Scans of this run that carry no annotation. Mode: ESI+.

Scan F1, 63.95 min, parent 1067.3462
[1011.6779, 100]  [757.5315, 85]  [1049.1180, 42]
[1050.2115, 36]  [785.7501, 28]  [635.5237, 27]
[1007.8585, 27]  [758.6636, 24]  [786.6332, 18]
[955.6624, 16]  [801.4772, 15]  [605.3209, 14]
[1006.3680, 13]  [837.8132, 13]

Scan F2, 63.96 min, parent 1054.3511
[977.2345, 100]  [1036.0315, 62]  [355.0702, 39]
[1037.1165, 26]  [993.9910, 23]  [429.0306, 15]
[281.0770, 13]  [427.4177, 11]  [798.4771, 11]
[771.4185, 11]  [974.5797, 11]  [740.8008, 8]
[785.7947, 8]  [995.3129, 7]

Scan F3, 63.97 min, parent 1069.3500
[1051.0781, 100]  [1009.9889, 77]  [912.9237, 68]
[759.8822, 57]  [1051.7491, 54]  [787.5309, 50]
[1024.9082, 39]  [1009.3324, 37]  [881.8610, 36]
[430.2778, 34]  [435.5261, 34]  [824.3763, 33]
[1048.3312, 33]  [909.1870, 32]

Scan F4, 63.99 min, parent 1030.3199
[237.0790, 100]  [238.0798, 46]  [239.0755, 39]
[240.0768, 9]  [223.0648, 6]  [311.1007, 6]
[828.0267, 4]  [819.4565, 4]  [305.2896, 4]
[1004.5585, 4]  [854.6533, 4]  [92.0264, 4]
[150.9876, 4]

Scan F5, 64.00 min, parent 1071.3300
[445.1211, 100]  [371.1010, 87]  [355.1222, 80]
[340.9936, 70]  [372.1783, 67]  [446.1537, 66]
[430.1118, 57]  [281.0388, 44]  [429.1039, 36]
[1053.0165, 36]  [356.1105, 32]  [504.0947, 30]
[503.2158, 22]  [267.0367, 21]

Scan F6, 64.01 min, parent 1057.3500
[980.3796, 100]  [1040.0032, 99]  [1038.9021, 88]
[996.9445, 86]  [649.6012, 56]  [355.0765, 49]
[651.7423, 35]  [446.3119, 29]  [837.8021, 29]
[927.7039, 27]  [1013.1283, 27]  [431.2675, 26]
[756.8109, 26]  [994.2847, 25]

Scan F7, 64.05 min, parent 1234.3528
[1186.2867, 100]  [827.6667, 77]  [1200.4447, 63]
[920.0637, 57]  [1217.2191, 55]  [842.2836, 54]
[1174.4534, 47]  [1177.0452, 47]  [1147.0624, 46]
[1178.3721, 33]  [356.1392, 32]  [1132.2440, 32]
[553.3003, 31]  [430.0930, 30]

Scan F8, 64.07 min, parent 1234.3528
[1216.2491, 100]  [1217.3016, 80]  [341.0454, 69]
[503.3262, 66]  [633.3890, 53]  [991.8395, 48]
[1199.6542, 48]  [1176.2285, 46]  [1050.9697, 44]
[955.0991, 43]  [745.5471, 42]  [860.8180, 42]
[355.2093, 40]  [1027.4979, 37]

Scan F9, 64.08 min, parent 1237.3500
[1219.0757, 100]  [1220.0808, 75]  [1188.4064, 52]
[429.2189, 49]  [1178.0768, 34]  [1192.1078, 32]
[1115.2869, 30]  [1201.0693, 29]  [597.1704, 28]
[1179.0933, 27]  [656.5580, 25]  [1078.9603, 25]
[899.5621, 24]  [1163.1660, 24]

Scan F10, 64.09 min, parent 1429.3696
[1399.3207, 100]  [1412.5388, 83]  [551.1754, 83]
[1145.0396, 81]  [1400.2295, 81]  [639.1749, 80]
[957.8110, 76]  [1178.4789, 75]  [694.6057, 70]
[837.4508, 63]  [1330.7292, 59]  [401.0764, 53]
[564.9825, 50]  [577.7465, 50]

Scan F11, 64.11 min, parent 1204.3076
[1187.1514, 100]  [371.0403, 86]  [445.0785, 85]
[446.1796, 65]  [430.1703, 62]  [355.0840, 58]
[372.2665, 54]  [429.0536, 48]  [594.2892, 37]
[1145.4208, 37]  [280.9861, 36]  [1188.0160, 35]
[504.1122, 35]  [340.9439, 31]

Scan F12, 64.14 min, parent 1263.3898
[355.1191, 100]  [1187.3380, 62]  [430.0728, 55]
[429.1266, 45]  [505.1705, 44]  [430.9879, 31]
[1171.1582, 30]  [356.8843, 27]  [356.0259, 25]
[503.1857, 19]  [1201.5225, 17]  [1246.4603, 17]
[504.1603, 17]  [651.1691, 16]

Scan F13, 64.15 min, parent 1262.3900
[429.1659, 100]  [355.0813, 76]  [341.0817, 50]
[503.1950, 48]  [281.1072, 40]  [1199.4110, 30]
[1185.4059, 27]  [325.0635, 21]  [445.4191, 18]
[1182.5490, 13]  [1202.1312, 10]  [430.4673, 10]
[593.2943, 9]  [938.8613, 7]

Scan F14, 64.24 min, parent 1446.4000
[873.5524, 100]  [851.5206, 19]  [573.4543, 17]
[847.6862, 14]  [1414.3087, 11]  [1386.7385, 10]
[829.4358, 10]  [899.5925, 7]  [854.4795, 5]
[848.4857, 4]

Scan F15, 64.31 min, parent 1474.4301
[875.5753, 100]  [873.5200, 74]  [601.5997, 21]
[874.6160, 20]  [599.6111, 13]  [600.6017, 13]
[372.0796, 13]  [899.2472, 11]  [901.4410, 9]
[855.7793, 4]

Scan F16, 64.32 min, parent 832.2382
[355.0697, 100]  [299.0617, 43]  [221.0842, 41]
[281.0511, 35]  [149.0448, 32]  [285.0096, 24]
[359.0284, 23]  [415.0367, 21]  [239.0947, 19]
[225.0428, 18]  [341.0179, 17]  [400.9844, 10]
[344.9763, 9]  [167.0553, 6]

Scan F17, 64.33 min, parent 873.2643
[184.0731, 100]  [274.9700, 15]  [146.9812, 13]
[124.9997, 10]  [687.5914, 8]  [141.8534, 7]
[312.7623, 7]  [816.1440, 7]  [236.2523, 7]
[743.1336, 7]  [196.0944, 6]  [123.1529, 6]
[341.0572, 6]  [275.1535, 6]

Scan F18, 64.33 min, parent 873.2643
[813.6440, 100]  [814.6530, 51]  [599.6182, 48]
[855.8070, 24]  [854.9048, 23]  [812.7119, 15]
[687.7115, 14]  [829.7388, 13]  [731.7300, 12]
[184.1870, 11]  [689.6633, 9]  [864.1556, 7]
[615.7797, 7]  [690.7302, 6]

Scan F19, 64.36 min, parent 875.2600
[831.7200, 100]  [733.7571, 70]  [832.7574, 57]
[734.7520, 47]  [857.9043, 12]  [752.0933, 8]
[815.6871, 7]  [814.8971, 6]  [601.5447, 6]
[811.8474, 6]  [856.9669, 5]  [836.0192, 5]
[745.5071, 5]  [858.6654, 5]

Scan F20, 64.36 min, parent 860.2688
[801.6613, 100]  [674.6664, 52]  [773.6099, 50]
[675.6002, 46]  [841.9930, 43]  [355.0314, 41]
[800.6617, 40]  [772.6812, 40]  [816.6750, 37]
[677.7966, 25]  [817.6116, 22]  [653.5554, 19]
[815.1320, 18]  [207.9162, 16]

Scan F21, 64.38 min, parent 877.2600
[735.7130, 100]  [736.6522, 76]  [184.0325, 36]
[833.7214, 18]  [859.7477, 13]  [834.7544, 8]
[818.6543, 7]  [800.5940, 6]  [817.7360, 5]
[355.1385, 5]  [446.2729, 5]  [858.8379, 4]
[621.5741, 4]  [372.0476, 3]

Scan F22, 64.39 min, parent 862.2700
[802.6560, 100]  [803.6787, 58]  [775.7122, 28]
[677.6938, 26]  [843.9321, 15]  [764.7244, 13]
[817.2675, 13]  [655.6700, 12]  [679.7281, 11]
[676.4806, 11]  [844.8884, 10]  [357.2283, 9]
[207.9751, 8]  [804.5713, 8]

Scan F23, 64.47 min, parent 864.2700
[805.6161, 100]  [804.7307, 24]  [681.6577, 17]
[678.7035, 8]  [846.8859, 8]  [776.5117, 7]
[845.8115, 6]  [782.7216, 6]  [679.6451, 5]
[680.7120, 5]  [184.0589, 5]  [723.7281, 4]
[806.5049, 4]

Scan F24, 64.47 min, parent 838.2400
[654.6121, 100]  [778.6051, 49]  [146.9816, 32]
[184.0729, 16]  [357.0675, 14]  [359.0652, 9]
[653.6008, 9]  [655.6304, 9]  [358.0674, 9]
[149.0447, 8]  [301.0582, 7]  [221.0839, 6]
[223.0807, 6]  [283.0480, 6]

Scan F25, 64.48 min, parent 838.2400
[778.6793, 100]  [779.6460, 60]  [357.0730, 43]
[358.0647, 30]  [359.0573, 29]  [356.0686, 18]
[355.0569, 13]  [838.2500, 11]  [283.0142, 10]
[360.0510, 10]  [507.1358, 8]  [282.0141, 6]
[655.6174, 6]  [777.6663, 5]

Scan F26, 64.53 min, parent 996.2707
[237.0160, 100]  [311.0775, 14]  [429.0727, 11]
[371.0934, 11]  [355.1090, 11]  [445.2356, 9]
[607.1777, 7]  [281.0369, 7]  [341.0406, 6]
[681.1923, 6]  [459.1425, 6]  [206.9854, 6]
[385.0921, 6]  [503.2445, 5]

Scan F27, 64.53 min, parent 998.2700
[237.0787, 100]  [238.0797, 23]  [239.0762, 17]
[223.0635, 4]  [311.0985, 3]

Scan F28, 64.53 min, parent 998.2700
[236.9921, 100]  [238.0154, 33]  [239.0167, 21]
[311.1049, 12]  [371.0887, 11]  [357.0318, 11]
[505.1177, 8]  [836.6593, 8]  [355.0811, 7]
[281.0712, 7]  [835.7705, 7]  [356.1378, 6]
[980.9891, 6]  [340.9708, 6]

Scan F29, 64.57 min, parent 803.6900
[184.0042, 100]  [184.9956, 24]  [785.7224, 23]
[662.6334, 21]  [760.6191, 16]  [759.5809, 10]
[784.8483, 8]  [185.9678, 8]  [679.7606, 4]
[744.7279, 3]

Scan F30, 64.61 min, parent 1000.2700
[237.0790, 100]  [239.0756, 38]  [238.0795, 33]
[240.0759, 6]  [417.2881, 5]  [449.4781, 4]
[852.0123, 4]  [740.2884, 3]  [311.0926, 3]
[557.7286, 3]  [199.9662, 3]  [911.5353, 3]

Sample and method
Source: Mus musculus
Instrument: LTQ Orbitrap Velos
Preparation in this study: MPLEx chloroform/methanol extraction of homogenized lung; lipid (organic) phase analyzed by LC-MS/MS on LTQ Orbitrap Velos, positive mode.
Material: lung
Method: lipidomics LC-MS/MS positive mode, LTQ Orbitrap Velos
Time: 4 days
Project: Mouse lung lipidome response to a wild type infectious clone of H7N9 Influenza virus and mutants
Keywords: omics, lipidomics, H7N9
